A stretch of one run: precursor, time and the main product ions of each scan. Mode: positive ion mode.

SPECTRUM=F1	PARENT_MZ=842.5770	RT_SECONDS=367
842.5757	100
784.5707	66
739.5704	12
783.5731	10
740.5784	10
184.0732	9
759.5412	5
824.5309	5
185.0737	5
59.0625	5
800.5101	3
680.5204	3
740.0466	3
782.5452	2
544.2648	2

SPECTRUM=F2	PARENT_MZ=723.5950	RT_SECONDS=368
723.5971	100
664.5245	27
540.5324	11
510.5247	2
534.5262	1
516.5159	1
721.2711	1

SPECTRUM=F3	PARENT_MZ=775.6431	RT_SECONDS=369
717.5909	100
184.0735	25
775.6438	12

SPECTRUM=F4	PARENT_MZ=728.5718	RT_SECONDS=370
717.5877	100
184.0737	34
680.4933	33
728.5735	25
556.5052	20
516.5109	6

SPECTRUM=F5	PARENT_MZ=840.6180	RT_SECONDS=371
782.5698	100
840.6204	19
184.0737	12

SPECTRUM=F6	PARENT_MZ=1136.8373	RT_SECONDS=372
1136.8531	100
740.5823	18
804.5388	13
739.5635	12
739.5850	9
1022.9729	7
1105.8380	4
908.5102	3
621.3046	3
621.2846	3
1095.3208	2
1074.4025	2
173.1557	1
804.5734	1
680.5084	1

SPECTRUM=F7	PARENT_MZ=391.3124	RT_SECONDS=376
149.0239	100
167.0342	14
279.1598	7

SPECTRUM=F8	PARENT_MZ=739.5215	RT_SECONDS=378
680.5021	100
556.5103	86
59.0652	15
413.2589	10
722.5391	10
722.6227	4
427.3019	3

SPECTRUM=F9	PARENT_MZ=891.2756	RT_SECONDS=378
891.2834	100
59.0610	13
798.0714	4
59.0698	2

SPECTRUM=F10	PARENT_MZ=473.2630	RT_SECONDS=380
473.2619	100
413.2735	21
413.2561	11
59.0625	9
59.0798	3
218.8854	3

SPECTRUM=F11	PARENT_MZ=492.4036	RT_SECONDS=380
102.1285	100
492.4067	31
475.2928	17
363.1683	17
475.3221	13
419.2334	8
251.0454	6
307.1120	5

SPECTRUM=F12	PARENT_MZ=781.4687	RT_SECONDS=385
781.4702	100
579.5284	26
59.0629	9
764.5344	8
581.5538	6
764.5737	1
619.5319	1

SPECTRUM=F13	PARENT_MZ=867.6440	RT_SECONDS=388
809.5932	100
867.6498	16
807.4830	7
184.0735	4

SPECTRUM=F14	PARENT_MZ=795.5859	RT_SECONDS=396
579.5322	100
778.5544	16
184.0728	15

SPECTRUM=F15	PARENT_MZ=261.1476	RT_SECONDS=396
98.9767	100
159.9989	54
158.9951	26
160.0333	22
140.0029	18
201.0559	14
99.9772	14
154.9326	9
141.0092	6

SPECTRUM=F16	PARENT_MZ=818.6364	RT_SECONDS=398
760.5861	100
818.6357	24
184.0726	11

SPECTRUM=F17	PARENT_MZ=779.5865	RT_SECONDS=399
720.5323	100
596.5399	85
504.3341	14
478.3268	11
651.4334	8
777.0810	5
577.5169	4
719.2819	4

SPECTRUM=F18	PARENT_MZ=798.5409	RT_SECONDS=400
391.2825	100
798.5417	87
149.0238	18
279.1606	10
739.4655	10
184.0723	9
167.0337	7
261.1467	5
113.1329	3

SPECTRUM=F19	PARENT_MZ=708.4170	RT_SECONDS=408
708.4129	100
88.1124	18
593.5055	4
327.2032	4
133.0845	1
177.1118	1
691.3964	1
522.3834	1
677.2214	1
667.2318	1
576.9841	1
221.1375	1
414.2661	1
550.4185	1

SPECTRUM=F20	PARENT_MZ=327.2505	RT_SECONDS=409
327.2535	100
152.0619	12
57.0723	9
127.1096	8
215.0231	6
251.0436	5
310.1843	3
137.0223	3
233.0280	3
123.1201	3
215.0687	3
98.9843	3
57.0828	2
266.9990	2
109.1020	2
215.0449	2
67.0570	2
59.0820	1

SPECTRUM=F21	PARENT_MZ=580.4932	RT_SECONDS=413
580.4955	100
517.4576	100
563.4704	98
275.1662	26
293.1725	24
247.1688	11
219.1051	6
229.1543	6
201.1589	6
461.3962	6
521.3855	5
209.1248	4
191.1034	4
545.5338	4
149.0959	3
257.1503	3
190.1570	3
413.1064	3

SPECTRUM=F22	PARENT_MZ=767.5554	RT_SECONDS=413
767.5504	100
582.5457	37
580.5366	13
581.5406	8
309.2748	3
310.2759	2
732.5591	2
750.5822	1
133.0866	1
371.2371	1

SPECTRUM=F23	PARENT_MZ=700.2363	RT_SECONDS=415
700.2269	100
355.0689	68
371.1013	64
445.1207	44
341.0175	20
281.0517	17
533.8443	13
223.0652	13
429.0873	11
528.7613	6
503.0993	6
530.2535	5
529.1589	5
297.0719	5
297.0900	5
369.9043	4
519.1343	3
341.0418	3

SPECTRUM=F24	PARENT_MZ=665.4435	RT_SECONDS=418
665.4407	100
284.1755	12
283.1739	10
59.0646	8
133.0820	5
648.5367	2
89.0591	1

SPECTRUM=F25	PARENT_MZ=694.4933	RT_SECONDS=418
579.5324	100
694.4958	22
88.1120	4

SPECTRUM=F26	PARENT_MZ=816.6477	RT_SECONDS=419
816.6415	100
760.5828	54
184.0724	14

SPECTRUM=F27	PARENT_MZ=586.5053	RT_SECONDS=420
586.5104	100
88.1127	24
425.3659	15
569.4353	13
59.0620	4
383.3296	4
411.3470	2
397.3195	2
85.0950	2
327.2586	2
383.3102	1

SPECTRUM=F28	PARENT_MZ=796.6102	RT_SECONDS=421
796.6171	100
607.5665	88
184.0725	13
779.5841	7

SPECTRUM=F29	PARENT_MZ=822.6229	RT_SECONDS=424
764.6062	100
763.6024	15
184.0732	12
784.5814	11
579.5349	6
185.0766	3

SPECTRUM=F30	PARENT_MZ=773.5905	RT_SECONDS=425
762.5990	100
773.5984	23
184.0729	19
725.5049	16
601.5146	8
579.5344	4

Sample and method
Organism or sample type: Homo sapiens
Method: positive mode
Material: vitreous body
Clinical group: proliferative diabetic retinopathy
Title: Metabolomics Workbench ST000699 - GNPS - Human vitreous amino acid & lipid analysis
